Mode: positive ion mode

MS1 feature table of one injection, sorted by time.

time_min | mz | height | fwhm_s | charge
10.48 | 366.152 | 5.0e1 | 8 | -
10.49 | 130.969 | 3.8e1 | 29 | -
10.49 | 705.833 | 3.4e1 | 4 | 2
10.49 | 515.330 | 3.1e1 | 7 | -
10.49 | 571.246 | 2.1e1 | 4 | -
10.49 | 286.125 | 1.6e1 | 6 | -
10.49 | 111.987 | 1.5e1 | 6 | -
10.49 | 732.294 | 4.5e1 | 4 | 1
10.49 | 154.998 | 2.8e1 | 13 | -
10.49 | 368.652 | 2.1e1 | 3 | 2
10.49 | 241.885 | 2.0e1 | 7 | -
10.50 | 705.340 | 4.9e1 | 9 | -
10.50 | 701.355 | 4.2e1 | 5 | -
10.50 | 704.338 | 3.0e1 | 5 | -
10.50 | 728.302 | 1.6e1 | 5 | -
10.50 | 112.957 | 1.3e1 | 4 | -
10.51 | 498.317 | 4.1e1 | 10 | -
10.51 | 366.652 | 2.4e1 | 9 | -
10.51 | 741.277 | 1.3e1 | 3 | -
10.51 | 596.298 | 1.3e1 | 5 | -
10.52 | 617.258 | 2.2e1 | 6 | -
10.54 | 571.240 | 1.9e1 | 5 | -
10.54 | 243.218 | 1.7e1 | 6 | -
10.54 | 102.094 | 1.5e1 | 24 | -
10.54 | 113.015 | 1.3e1 | 12 | -
10.55 | 478.286 | 1.9e1 | 7 | -
10.58 | 201.010 | 2.4e1 | 5 | -
10.60 | 128.958 | 3.1e1 | 4 | -
10.60 | 731.301 | 4.8e1 | 12 | -
10.60 | 112.518 | 1.3e1 | 4 | -
10.61 | 354.278 | 5.0e1 | 5 | -
10.61 | 367.147 | 3.8e1 | 9 | -
10.61 | 492.272 | 3.1e1 | 3 | -
10.63 | 521.284 | 3.5e1 | 5 | -
10.63 | 452.244 | 2.5e1 | 2 | -
10.63 | 241.890 | 2.1e1 | 7 | -
10.63 | 140.998 | 1.4e1 | 7 | -
10.64 | 287.626 | 1.1e1 | 6 | -
10.65 | 577.289 | 2.3e1 | 9 | -
10.65 | 367.648 | 1.6e1 | 7 | -
10.65 | 492.278 | 3.6e1 | 9 | -
10.65 | 659.382 | 1.2e1 | 5 | -
10.67 | 186.956 | 3.3e1 | 5 | -
10.67 | 117.965 | 1.2e1 | 7 | -
10.69 | 143.964 | 2.4e1 | 3 | -
10.71 | 102.089 | 1.3e1 | 10 | -
10.72 | 139.993 | 2.8e1 | 6 | -
10.72 | 111.983 | 1.7e1 | 3 | -
10.72 | 366.153 | 1.4e1 | 4 | -
10.74 | 261.221 | 3.2e1 | 4 | -
10.74 | 367.153 | 2.9e1 | 7 | -
10.74 | 577.277 | 1.8e1 | 5 | -
10.74 | 113.015 | 1.6e1 | 12 | -
10.74 | 515.327 | 1.5e1 | 7 | -
10.75 | 243.216 | 1.1e1 | 3 | -
10.76 | 113.020 | 1.5e1 | 5 | -
10.77 | 700.363 | 1.8e1 | 6 | -
10.78 | 261.231 | 3.0e1 | 3 | -
10.78 | 185.991 | 1.4e1 | 7 | -
10.79 | 115.970 | 2.5e1 | 5 | -
10.79 | 112.959 | 1.1e1 | 6 | -
10.80 | 477.283 | 3.1e1 | 3 | -
10.82 | 111.520 | 2.4e1 | 25 | -
10.82 | 201.012 | 2.0e1 | 15 | -
10.82 | 159.969 | 1.4e1 | 7 | -
10.82 | 520.296 | 3.3e1 | 2 | -
10.82 | 155.000 | 2.7e1 | 13 | -
10.82 | 184.985 | 2.3e1 | 7 | -
10.82 | 112.962 | 1.2e1 | 7 | -
10.83 | 577.285 | 2.2e1 | 7 | -
10.83 | 336.264 | 1.4e1 | 7 | -
10.83 | 100.013 | 1.2e1 | 9 | -
10.85 | 128.953 | 3.3e1 | 10 | -
10.85 | 241.892 | 2.5e1 | 6 | -
10.86 | 275.205 | 2.5e1 | 3 | -
10.86 | 158.004 | 1.2e1 | 5 | -
10.87 | 143.962 | 3.2e1 | 14 | -
10.87 | 1016.538 | 2.0e1 | 7 | -
10.87 | 111.984 | 1.3e1 | 6 | -
10.87 | 169.974 | 1.2e1 | 8 | -
10.88 | 145.956 | 1.7e1 | 11 | -
10.89 | 348.145 | 2.1e1 | 2 | -
10.90 | 186.966 | 4.1e1 | 2 | -
10.90 | 140.999 | 1.7e1 | 8 | -
10.90 | 494.322 | 1.4e1 | 4 | -
10.90 | 333.145 | 1.4e1 | 4 | -
10.90 | 353.149 | 1.1e1 | 5 | -
10.91 | 128.960 | 2.4e1 | 4 | -
10.91 | 577.287 | 2.2e1 | 4 | -
10.91 | 114.974 | 1.2e1 | 5 | -
10.93 | 331.141 | 2.0e1 | 6 | -
10.93 | 185.985 | 1.7e1 | 8 | -
10.94 | 145.949 | 1.6e1 | 9 | -
10.94 | 243.894 | 1.5e1 | 5 | -
10.95 | 241.888 | 2.2e1 | 8 | -
10.96 | 158.965 | 5.8e1 | 4 | -
10.97 | 143.964 | 2.7e1 | 5 | -
10.97 | 331.145 | 2.2e1 | 3 | -
10.98 | 351.156 | 2.0e1 | 8 | -
10.98 | 169.979 | 1.2e1 | 5 | -
10.99 | 157.999 | 1.4e1 | 3 | -
11.00 | 182.977 | 2.7e1 | 5 | -
11.00 | 259.212 | 1.6e1 | 3 | -
11.00 | 330.132 | 1.4e1 | 10 | -
11.01 | 281.090 | 1.2e1 | 3 | -
11.02 | 506.266 | 3.7e1 | 4 | -
11.02 | 559.182 | 3.6e1 | 8 | -
11.03 | 158.962 | 4.6e1 | 4 | -
11.03 | 139.992 | 3.1e1 | 24 | -
11.04 | 558.176 | 5.1e1 | 6 | -
11.04 | 527.243 | 4.7e1 | 17 | -
11.04 | 186.966 | 3.0e1 | 4 | -
11.04 | 563.162 | 1.1e1 | 7 | -
11.04 | 112.519 | 1.5e1 | 7 | -
11.04 | 100.013 | 1.3e1 | 10 | -
11.05 | 113.017 | 1.5e1 | 12 | -
11.05 | 494.335 | 1.5e1 | 6 | -
11.06 | 469.135 | 1.6e1 | 6 | -
11.07 | 115.966 | 3.1e1 | 10 | -
11.07 | 130.970 | 2.5e1 | 11 | -
11.07 | 259.208 | 2.4e1 | 6 | -
11.07 | 112.516 | 1.3e1 | 5 | -
11.08 | 184.989 | 2.8e1 | 6 | -
11.08 | 560.187 | 1.9e1 | 8 | -
11.09 | 158.966 | 5.3e1 | 14 | -
11.09 | 143.965 | 2.9e1 | 8 | -
11.09 | 111.981 | 1.9e1 | 3 | -
11.10 | 128.958 | 3.1e1 | 5 | -
11.13 | 278.222 | 6.2e1 | 4 | -
11.14 | 1009.521 | 3.0e1 | 16 | 1
11.15 | 469.239 | 4.4e1 | 5 | -
11.15 | 412.218 | 2.7e1 | 3 | -
11.15 | 523.031 | 1.2e1 | 5 | -
11.15 | 558.179 | 5.1e1 | 8 | -
11.15 | 480.302 | 4.5e1 | 6 | -
11.15 | 288.639 | 2.6e1 | 2 | 2
11.15 | 182.983 | 2.4e1 | 7 | -
11.15 | 467.136 | 2.2e1 | 10 | -
11.15 | 278.627 | 1.5e1 | 6 | -
11.16 | 182.977 | 2.3e1 | 5 | -
11.16 | 471.146 | 2.0e1 | 3 | -
11.17 | 240.105 | 2.8e1 | 12 | -
11.17 | 338.274 | 1.7e1 | 3 | -
11.17 | 112.521 | 1.1e1 | 4 | -
11.18 | 452.249 | 5.3e1 | 11 | -
11.18 | 506.267 | 3.6e1 | 10 | -
11.18 | 1024.612 | 2.4e1 | 7 | -
11.18 | 470.245 | 1.5e1 | 6 | -
11.18 | 281.094 | 1.4e1 | 5 | -
11.19 | 559.183 | 3.1e1 | 9 | -
11.19 | 300.974 | 1.4e1 | 4 | -
11.19 | 528.243 | 1.4e1 | 4 | -
11.20 | 139.987 | 2.9e1 | 7 | -
11.20 | 241.888 | 2.2e1 | 7 | -
11.20 | 201.012 | 1.8e1 | 7 | -
11.20 | 366.379 | 1.1e1 | 6 | -
11.21 | 633.206 | 6.2e1 | 10 | -
11.21 | 635.210 | 6.1e1 | 6 | 1
11.21 | 488.257 | 3.2e1 | 4 | -
11.21 | 619.259 | 3.0e1 | 4 | -
11.22 | 469.238 | 4.0e1 | 3 | -
11.22 | 113.019 | 1.5e1 | 4 | -
11.23 | 596.311 | 3.1e1 | 5 | -
11.23 | 143.959 | 2.0e1 | 4 | -
11.25 | 115.971 | 2.7e1 | 5 | -
11.25 | 111.525 | 1.7e1 | 4 | -
11.26 | 542.317 | 2.4e1 | 4 | -
11.26 | 547.366 | 2.0e1 | 9 | -
11.26 | 1025.600 | 1.1e1 | 4 | -
11.26 | 560.388 | 5.9e1 | 4 | -
11.26 | 532.354 | 4.8e1 | 3 | -
11.26 | 261.226 | 4.1e1 | 3 | -
11.26 | 637.209 | 3.1e1 | 5 | -
11.26 | 581.290 | 2.1e1 | 5 | -
11.26 | 566.211 | 1.2e1 | 4 | -
11.27 | 558.169 | 3.6e1 | 4 | -
11.28 | 568.238 | 3.0e1 | 5 | -
11.28 | 288.633 | 2.0e1 | 6 | -
11.28 | 112.518 | 1.8e1 | 23 | -
11.29 | 560.380 | 6.1e1 | 5 | -
11.29 | 115.967 | 2.6e1 | 13 | -
11.29 | 289.637 | 1.2e1 | 3 | -
11.29 | 140.996 | 1.1e1 | 4 | -
11.30 | 335.174 | 1.7e1 | 6 | -
11.31 | 112.522 | 1.4e1 | 4 | -
11.31 | 241.194 | 1.1e1 | 3 | -
11.32 | 506.262 | 4.5e1 | 3 | -
11.32 | 261.230 | 4.1e1 | 4 | -
11.32 | 243.887 | 1.4e1 | 4 | -
11.33 | 139.991 | 2.9e1 | 3 | -
11.33 | 482.338 | 2.6e1 | 5 | -
11.33 | 102.090 | 1.7e1 | 3 | -
11.33 | 528.241 | 1.6e1 | 6 | -
11.34 | 558.178 | 4.4e1 | 4 | -
11.34 | 143.962 | 2.9e1 | 12 | -
11.34 | 561.388 | 2.1e1 | 9 | -
11.34 | 130.969 | 2.0e1 | 10 | -
11.34 | 111.986 | 1.5e1 | 5 | -
11.35 | 632.201 | 4.7e1 | 12 | -
11.35 | 113.017 | 1.4e1 | 4 | -
11.35 | 502.327 | 1.1e1 | 6 | -
11.36 | 561.277 | 4.6e1 | 5 | -
11.36 | 527.247 | 4.2e1 | 5 | -
11.36 | 488.255 | 4.0e1 | 11 | -
11.36 | 982.552 | 3.6e1 | 6 | -
11.36 | 111.521 | 2.7e1 | 32 | -
11.36 | 636.218 | 2.5e1 | 5 | -
11.36 | 473.173 | 1.2e1 | 4 | -
11.37 | 338.280 | 2.3e1 | 8 | -
11.37 | 992.625 | 2.0e1 | 3 | -
11.37 | 633.205 | 5.1e1 | 6 | -
11.37 | 281.090 | 1.3e1 | 7 | -
11.37 | 597.324 | 1.1e1 | 7 | -
11.38 | 637.219 | 2.9e1 | 4 | -
11.39 | 636.205 | 2.2e1 | 7 | -
11.39 | 569.245 | 1.8e1 | 9 | -
11.40 | 452.243 | 5.2e1 | 12 | -
11.40 | 186.964 | 3.1e1 | 7 | -
11.40 | 184.990 | 2.8e1 | 7 | -
11.40 | 634.216 | 2.4e1 | 5 | -
11.40 | 1026.575 | 1.8e1 | 4 | -
11.40 | 275.209 | 1.6e1 | 3 | -
11.40 | 300.977 | 1.5e1 | 4 | -
11.41 | 412.216 | 3.3e1 | 5 | -
11.41 | 287.631 | 2.9e1 | 11 | -
11.41 | 568.232 | 2.2e1 | 6 | -
11.42 | 287.127 | 1.6e1 | 3 | -
11.42 | 289.635 | 1.5e1 | 4 | -
11.43 | 158.966 | 4.6e1 | 38 | -
11.43 | 452.249 | 4.4e1 | 7 | -
11.43 | 480.308 | 3.9e1 | 3 | -
11.43 | 288.636 | 2.7e1 | 8 | -
11.43 | 141.003 | 1.8e1 | 5 | -
11.43 | 997.625 | 1.2e1 | 5 | -
11.43 | 638.204 | 1.2e1 | 4 | -
11.44 | 560.192 | 2.5e1 | 6 | -
11.44 | 128.953 | 1.7e1 | 3 | -
11.44 | 201.014 | 1.6e1 | 5 | -
11.45 | 619.253 | 2.5e1 | 5 | -
11.46 | 130.971 | 1.5e1 | 6 | -
11.47 | 139.987 | 3.3e1 | 7 | -
11.47 | 596.324 | 2.3e1 | 4 | -
11.47 | 269.177 | 1.2e1 | 4 | -
11.48 | 139.991 | 3.3e1 | 4 | -
11.48 | 527.240 | 2.0e1 | 2 | -
11.48 | 100.012 | 1.6e1 | 12 | -
11.49 | 632.200 | 3.5e1 | 11 | -
11.50 | 637.209 | 3.4e1 | 7 | -
11.50 | 471.249 | 3.0e1 | 5 | -
11.50 | 229.054 | 1.3e1 | 5 | -
11.51 | 571.235 | 2.5e1 | 8 | -
11.51 | 1051.628 | 1.9e1 | 4 | -
11.52 | 633.200 | 4.8e1 | 6 | -
11.52 | 563.201 | 1.9e1 | 8 | -
11.52 | 406.184 | 1.8e1 | 6 | -
11.52 | 545.792 | 1.5e1 | 8 | -
11.53 | 113.965 | 4.7e1 | 7 | -
11.53 | 489.268 | 3.8e1 | 6 | -
11.53 | 524.289 | 2.1e1 | 4 | -
11.53 | 543.786 | 1.3e1 | 5 | -
11.53 | 515.325 | 3.0e1 | 8 | -
11.53 | 547.374 | 3.0e1 | 7 | -
11.53 | 561.180 | 2.2e1 | 5 | -
11.53 | 634.231 | 2.0e1 | 5 | -
11.53 | 610.232 | 1.8e1 | 4 | -
11.53 | 984.543 | 1.6e1 | 4 | -
11.54 | 568.235 | 4.6e1 | 6 | -
11.54 | 569.233 | 4.3e1 | 5 | -
11.54 | 480.299 | 3.0e1 | 7 | -
11.54 | 111.523 | 2.6e1 | 7 | -
11.54 | 201.013 | 1.4e1 | 5 | -
11.55 | 528.246 | 1.3e1 | 4 | -
11.56 | 334.249 | 2.4e1 | 6 | -
11.57 | 111.521 | 2.9e1 | 10 | -
11.58 | 130.965 | 1.6e1 | 4 | -
11.58 | 243.893 | 1.2e1 | 6 | -
11.59 | 619.276 | 2.2e1 | 6 | -
11.59 | 288.633 | 1.1e1 | 4 | -
11.59 | 145.962 | 1.1e1 | 6 | -
11.59 | 139.990 | 3.6e1 | 5 | -
11.59 | 560.195 | 2.8e1 | 3 | -
11.59 | 581.287 | 1.5e1 | 5 | -
11.60 | 568.241 | 4.0e1 | 9 | -
11.61 | 154.998 | 2.9e1 | 7 | -
11.61 | 184.992 | 2.7e1 | 7 | -
11.62 | 634.216 | 1.2e1 | 6 | -
11.63 | 412.222 | 1.6e1 | 4 | -
11.63 | 201.009 | 1.6e1 | 6 | -
11.64 | 280.246 | 2.4e1 | 4 | -
11.64 | 130.970 | 1.9e1 | 11 | -
11.64 | 113.015 | 1.7e1 | 5 | -
11.64 | 452.241 | 2.3e1 | 4 | -
11.64 | 102.097 | 1.1e1 | 3 | -
11.65 | 261.224 | 5.9e1 | 10 | -
11.66 | 336.274 | 6.2e1 | 3 | -
11.66 | 597.300 | 5.6e1 | 6 | -
11.66 | 143.963 | 2.8e1 | 14 | -
11.66 | 140.998 | 2.1e1 | 14 | -
11.66 | 563.190 | 1.6e1 | 4 | -
11.67 | 488.248 | 3.1e1 | 4 | -
11.68 | 241.889 | 2.8e1 | 9 | -
11.69 | 523.298 | 3.8e1 | 10 | -
11.69 | 580.294 | 2.6e1 | 3 | -
11.70 | 100.015 | 1.4e1 | 7 | -
11.70 | 243.216 | 1.3e1 | 7 | -
11.70 | 354.274 | 5.4e1 | 6 | -
11.70 | 261.229 | 4.7e1 | 6 | -
11.71 | 184.989 | 3.0e1 | 8 | -
11.71 | 569.249 | 2.1e1 | 6 | -
11.71 | 619.283 | 2.1e1 | 6 | -
11.71 | 112.521 | 1.8e1 | 6 | -
11.73 | 598.297 | 2.2e1 | 3 | -
11.74 | 635.205 | 1.6e1 | 5 | -
11.75 | 201.016 | 1.8e1 | 4 | -
11.78 | 598.311 | 2.2e1 | 10 | -
11.78 | 243.890 | 1.4e1 | 5 | -
11.80 | 633.207 | 1.2e1 | 5 | -
11.80 | 184.989 | 3.1e1 | 8 | -
11.81 | 165.989 | 1.6e1 | 12 | -
11.82 | 522.283 | 5.5e1 | 5 | -
11.83 | 112.518 | 2.1e1 | 5 | -
11.83 | 156.990 | 1.2e1 | 4 | -
11.84 | 110.020 | 4.0e1 | 56 | -
11.85 | 338.283 | 2.4e1 | 4 | -
11.86 | 280.239 | 2.0e1 | 4 | -
11.88 | 579.300 | 3.8e1 | 5 | -
11.88 | 223.992 | 1.4e1 | 10 | -
11.88 | 101.071 | 1.1e1 | 13 | -
11.89 | 586.454 | 1.3e1 | 6 | -
11.89 | 660.476 | 1.1e1 | 3 | -
11.90 | 572.445 | 4.9e1 | 4 | -
11.90 | 523.290 | 1.9e1 | 5 | -
11.91 | 336.271 | 4.7e1 | 4 | -
11.91 | 258.894 | 1.3e1 | 4 | -
11.91 | 512.418 | 1.3e1 | 3 | -
11.92 | 182.980 | 3.5e1 | 4 | -
11.92 | 542.433 | 1.9e1 | 7 | -
11.92 | 112.519 | 1.7e1 | 9 | -
11.93 | 434.250 | 1.9e1 | 5 | -
11.94 | 291.256 | 4.8e1 | 3 | -
11.95 | 511.389 | 2.1e1 | 11 | -
11.95 | 393.330 | 1.7e1 | 6 | -
11.96 | 313.246 | 5.7e1 | 14 | -
11.96 | 437.344 | 2.4e1 | 5 | -
11.96 | 331.289 | 1.3e1 | 6 | -
11.97 | 110.021 | 4.5e1 | 9 | -
11.97 | 455.387 | 1.9e1 | 5 | -
11.97 | 486.395 | 1.2e1 | 5 | -
11.97 | 184.993 | 3.0e1 | 6 | -
11.97 | 489.164 | 2.1e1 | 4 | -
11.97 | 140.994 | 2.0e1 | 6 | -
11.98 | 467.363 | 3.4e1 | 7 | -
11.98 | 158.966 | 3.4e1 | 3 | -
11.98 | 322.300 | 2.6e1 | 7 | -
11.98 | 113.018 | 2.0e1 | 37 | -
11.98 | 490.349 | 1.7e1 | 5 | -
11.98 | 130.970 | 1.5e1 | 8 | -
11.99 | 115.967 | 2.8e1 | 27 | -
11.99 | 145.958 | 1.5e1 | 6 | -
12.00 | 468.392 | 5.7e1 | 13 | -
12.00 | 352.317 | 4.1e1 | 5 | 1
12.00 | 292.261 | 1.3e1 | 4 | -
12.01 | 441.359 | 4.2e1 | 5 | -
12.01 | 381.343 | 3.7e1 | 3 | -
12.01 | 115.969 | 3.1e1 | 8 | -
12.01 | 371.289 | 2.7e1 | 6 | -
12.01 | 142.993 | 1.6e1 | 3 | -
12.02 | 489.266 | 3.7e1 | 6 | -
12.02 | 393.326 | 2.7e1 | 3 | -
12.03 | 411.360 | 3.4e1 | 12 | -
12.04 | 261.225 | 3.0e1 | 6 | -
12.04 | 128.955 | 2.8e1 | 21 | -
12.04 | 573.441 | 1.4e1 | 4 | -
12.05 | 241.888 | 2.6e1 | 11 | -
12.05 | 512.419 | 1.8e1 | 4 | -
12.06 | 441.372 | 3.4e1 | 8 | -
12.07 | 139.991 | 4.7e1 | 32 | -
12.07 | 102.091 | 1.6e1 | 4 | -
12.08 | 277.189 | 4.8e1 | 5 | -
12.08 | 423.341 | 4.4e1 | 7 | -
12.08 | 112.517 | 1.7e1 | 3 | -
12.08 | 490.273 | 1.5e1 | 6 | -
12.08 | 425.377 | 2.5e1 | 6 | -
12.08 | 507.283 | 2.1e1 | 5 | -
12.08 | 499.404 | 1.8e1 | 6 | -
12.08 | 489.160 | 1.7e1 | 4 | -
12.09 | 572.444 | 2.3e1 | 4 | -
12.09 | 533.378 | 2.0e1 | 7 | -
12.09 | 101.065 | 1.2e1 | 4 | -
12.10 | 143.966 | 3.3e1 | 7 | -
12.10 | 459.336 | 3.0e1 | 9 | -
12.10 | 485.393 | 2.7e1 | 7 | -
12.10 | 597.312 | 2.0e1 | 4 | -
12.10 | 305.278 | 1.9e1 | 5 | -
12.11 | 480.315 | 4.5e1 | 6 | -
12.11 | 158.965 | 3.7e1 | 13 | -
12.11 | 529.421 | 1.6e1 | 4 | -
12.11 | 111.980 | 1.1e1 | 6 | -
12.12 | 113.965 | 5.1e1 | 13 | -
12.12 | 113.016 | 1.8e1 | 3 | -
